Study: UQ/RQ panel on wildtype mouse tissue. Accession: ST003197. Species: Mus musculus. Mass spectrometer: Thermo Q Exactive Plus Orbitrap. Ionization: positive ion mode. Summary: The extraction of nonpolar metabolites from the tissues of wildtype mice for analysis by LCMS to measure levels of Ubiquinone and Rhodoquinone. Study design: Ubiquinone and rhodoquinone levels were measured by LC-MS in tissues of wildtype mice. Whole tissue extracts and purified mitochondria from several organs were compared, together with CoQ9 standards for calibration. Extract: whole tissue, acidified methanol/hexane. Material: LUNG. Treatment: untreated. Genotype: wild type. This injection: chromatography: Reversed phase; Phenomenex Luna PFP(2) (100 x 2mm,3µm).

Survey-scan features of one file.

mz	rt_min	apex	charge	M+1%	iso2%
799.681	6.36	3.3e4	1	52	-
844.697	6.36	2.7e4	-	-	-
705.513	6.38	2.4e4	-	-	-
816.676	6.39	3.6e4	-	-	-
789.521	6.40	2.4e4	-	-	-
775.447	6.41	6.9e4	-	-	-
837.573	6.41	4.6e4	-	-	-
952.673	6.41	4.0e4	-	-	-
916.701	6.41	3.9e4	-	-	-
813.626	6.41	3.8e4	-	-	-
899.663	6.41	3.6e4	1	57	-
856.635	6.41	3.6e4	-	-	-
957.717	6.41	3.5e4	1	53	-
942.726	6.41	3.1e4	-	-	-
969.704	6.41	3.0e4	-	-	-
862.618	6.41	2.6e4	-	-	-
924.626	6.42	3.3e4	-	-	-
801.477	6.42	3.2e4	-	-	-
602.600	6.42	3.0e4	-	-	-
810.546	6.42	2.8e4	-	-	-
624.592	6.42	2.8e4	-	-	-
811.591	6.42	2.7e4	-	-	-
955.774	6.43	3.9e4	1	63	-
743.424	6.46	4.9e4	-	-	-
901.694	6.46	3.5e4	-	-	-
829.615	6.46	3.5e4	-	-	-
745.528	6.46	3.1e4	-	-	-
600.473	6.46	2.9e4	-	-	-
888.753	6.46	2.5e4	-	-	-
873.764	6.46	2.5e4	-	-	-
971.751	6.47	6.3e4	1	77	-
634.645	6.47	3.2e4	-	-	-
788.604	6.47	2.8e4	-	-	-
605.612	6.47	2.6e4	-	-	-
702.544	6.47	2.6e4	-	-	-
650.427	6.47	2.5e4	-	-	-
622.425	6.47	2.4e4	-	-	-
756.556	6.47	2.4e4	-	-	-
941.729	6.48	6.7e4	-	-	-
925.785	6.48	5.9e4	1	45	-
701.399	6.48	5.8e4	-	-	-
866.703	6.48	5.7e4	-	-	-
693.460	6.48	5.6e4	-	-	-
944.719	6.48	4.4e4	-	-	-
906.652	6.48	4.2e4	-	-	-
796.538	6.48	4.1e4	-	-	-
785.586	6.48	3.9e4	-	-	-
856.655	6.48	3.8e4	-	-	-
845.630	6.48	3.6e4	1	67	-
955.757	6.48	3.6e4	-	-	-
926.665	6.48	3.4e4	-	-	-
673.490	6.48	3.4e4	-	-	-
751.494	6.48	3.3e4	-	-	-
749.527	6.48	3.1e4	-	-	-
800.565	6.48	3.1e4	-	-	-
809.538	6.48	3.1e4	-	-	-
942.711	6.48	3.0e4	-	-	-
786.606	6.48	3.0e4	-	-	-
705.499	6.48	3.0e4	-	-	-
833.419	6.48	2.9e4	-	-	-
777.568	6.48	2.9e4	-	-	-
755.563	6.48	2.7e4	-	-	-
761.595	6.48	2.7e4	-	-	-
719.474	6.48	2.6e4	-	-	-
667.394	6.48	2.5e4	-	-	-
831.641	6.48	2.3e4	-	-	-
793.548	6.49	4.6e4	-	-	-
623.379	6.49	3.3e4	-	-	-
787.442	6.49	3.0e4	-	-	-
675.486	6.50	3.2e4	-	-	-
631.530	6.50	3.1e4	-	-	-
796.645	6.50	3.0e4	-	-	-
609.360	6.51	2.5e4	1	29	-
949.674	6.52	5.5e4	-	-	-
737.475	6.52	2.7e4	-	-	-
764.516	6.52	2.3e4	-	-	-
905.646	6.53	5.9e4	-	-	-
644.495	6.53	3.0e4	-	-	-
827.602	6.53	2.8e4	-	-	-
905.657	6.54	5.9e4	-	-	-
925.656	6.54	5.4e4	-	-	-
950.662	6.54	3.5e4	-	-	-
616.592	6.54	3.5e4	-	-	-
829.628	6.54	3.4e4	-	-	-
847.629	6.54	3.3e4	-	-	-
801.451	6.54	3.1e4	-	-	-
916.689	6.54	3.1e4	-	-	-
786.597	6.54	2.9e4	-	-	-
758.575	6.54	2.6e4	-	-	-
667.403	6.54	2.4e4	-	-	-
692.472	6.54	2.3e4	-	-	-
969.683	6.55	2.9e4	-	-	-
648.469	6.55	2.8e4	-	-	-
830.644	6.55	2.7e4	-	-	-
860.767	6.55	2.5e4	1	44	-
807.539	6.55	2.4e4	-	-	-
856.673	6.58	4.7e4	-	-	-
924.769	6.58	4.3e4	-	-	-
839.692	6.58	3.2e4	-	-	-
639.611	6.59	6.5e4	-	-	-
621.425	6.61	6.3e4	-	-	-
898.759	6.62	6.7e4	-	-	-
929.730	6.62	5.1e4	-	-	-
738.496	6.62	2.8e4	-	-	-
688.516	6.62	2.7e4	-	-	-
974.742	6.62	2.4e4	-	-	-
664.624	6.63	3.6e4	-	-	-
636.588	6.63	2.7e4	-	-	-
755.563	6.64	2.5e4	-	-	-
862.616	6.64	2.4e4	-	-	-
679.449	6.65	5.6e4	-	-	-
925.691	6.65	5.5e4	-	-	-
926.678	6.65	4.5e4	-	-	-
942.723	6.65	3.7e4	-	-	-
839.668	6.65	3.6e4	-	-	-
955.768	6.65	3.5e4	-	-	-
801.478	6.65	3.1e4	-	-	-
750.518	6.65	2.7e4	-	-	-
682.643	6.65	2.7e4	-	-	-
602.594	6.65	2.5e4	-	-	-
670.613	6.65	2.5e4	-	-	-
833.417	6.65	2.5e4	-	-	-
694.635	6.66	3.0e4	-	-	-
652.630	6.66	2.7e4	1	50	-
671.457	6.67	3.2e4	-	-	-
797.546	6.67	3.1e4	1	56	-
675.497	6.67	2.9e4	-	-	-
930.724	6.67	2.7e4	-	-	-
902.662	6.67	2.4e4	-	-	-
809.544	6.67	2.4e4	-	-	-
963.719	6.68	3.7e4	-	-	-
888.753	6.68	2.5e4	-	-	-
851.568	6.68	2.5e4	-	-	-
694.464	6.68	2.3e4	-	-	-
862.645	6.68	2.3e4	-	-	-
775.436	6.69	5.6e4	-	-	-
880.614	6.69	5.1e4	-	-	-
953.715	6.69	4.3e4	-	-	-
743.433	6.69	4.1e4	-	-	-
616.624	6.69	3.0e4	-	-	-
843.686	6.69	3.0e4	-	-	-
787.440	6.69	3.0e4	-	-	-
745.522	6.69	2.5e4	-	-	-
729.524	6.69	2.5e4	-	-	-
661.446	6.69	2.4e4	-	-	-
684.386	6.69	2.3e4	-	-	-
954.731	6.69	2.3e4	-	-	-
639.353	6.70	5.1e4	-	-	-
677.469	6.70	4.8e4	-	-	-
969.680	6.71	2.8e4	-	-	-
796.514	6.73	3.2e4	-	-	-
688.399	6.73	2.8e4	-	-	-
815.538	6.73	2.4e4	-	-	-
709.498	6.74	5.6e4	-	-	-
964.717	6.74	2.9e4	-	-	-
646.621	6.74	2.4e4	-	-	-
947.759	6.76	6.3e4	1	61	-
820.602	6.76	4.2e4	-	-	-
647.474	6.76	4.1e4	-	-	-
602.514	6.76	3.1e4	-	-	-
856.648	6.76	3.1e4	-	-	-
965.706	6.76	2.7e4	-	-	-
995.670	6.76	2.5e4	1	70	-
683.382	6.77	4.9e4	-	-	-
979.690	6.77	2.6e4	1	51	-
623.373	6.77	2.6e4	-	-	-
855.613	6.77	2.5e4	-	-	-
651.446	6.78	2.3e4	-	-	-
644.494	6.79	2.8e4	-	-	-
622.427	6.79	2.3e4	-	-	-
737.480	6.80	2.9e4	-	-	-
640.356	6.82	2.4e4	-	-	-
821.593	6.82	2.3e4	-	-	-
799.572	6.83	5.4e4	1	41	-
899.716	6.83	4.7e4	-	-	-
629.607	6.83	4.1e4	-	-	-
926.686	6.83	4.0e4	-	-	-
814.657	6.83	3.9e4	-	-	-
803.611	6.83	3.7e4	-	-	-
650.428	6.83	3.5e4	-	-	-
811.580	6.83	3.4e4	-	-	-
751.495	6.83	3.4e4	-	-	-
916.698	6.83	3.2e4	-	-	-
626.577	6.83	3.2e4	-	-	-
952.688	6.83	3.2e4	-	-	-
965.687	6.83	3.0e4	1	59	-
633.448	6.83	3.0e4	-	-	-
705.508	6.83	2.8e4	-	-	-
977.696	6.83	2.7e4	-	-	-
855.172	6.83	2.7e4	1	43	-
786.601	6.83	2.6e4	-	-	-
954.722	6.83	2.6e4	-	-	-
703.510	6.83	2.6e4	-	-	-
609.355	6.83	2.6e4	-	-	-
856.639	6.83	2.6e4	-	-	-
859.548	6.83	2.5e4	-	-	-
849.603	6.83	2.5e4	-	-	-
862.614	6.83	2.4e4	-	-	-
761.594	6.83	2.3e4	-	-	-
809.530	6.83	2.3e4	-	-	-
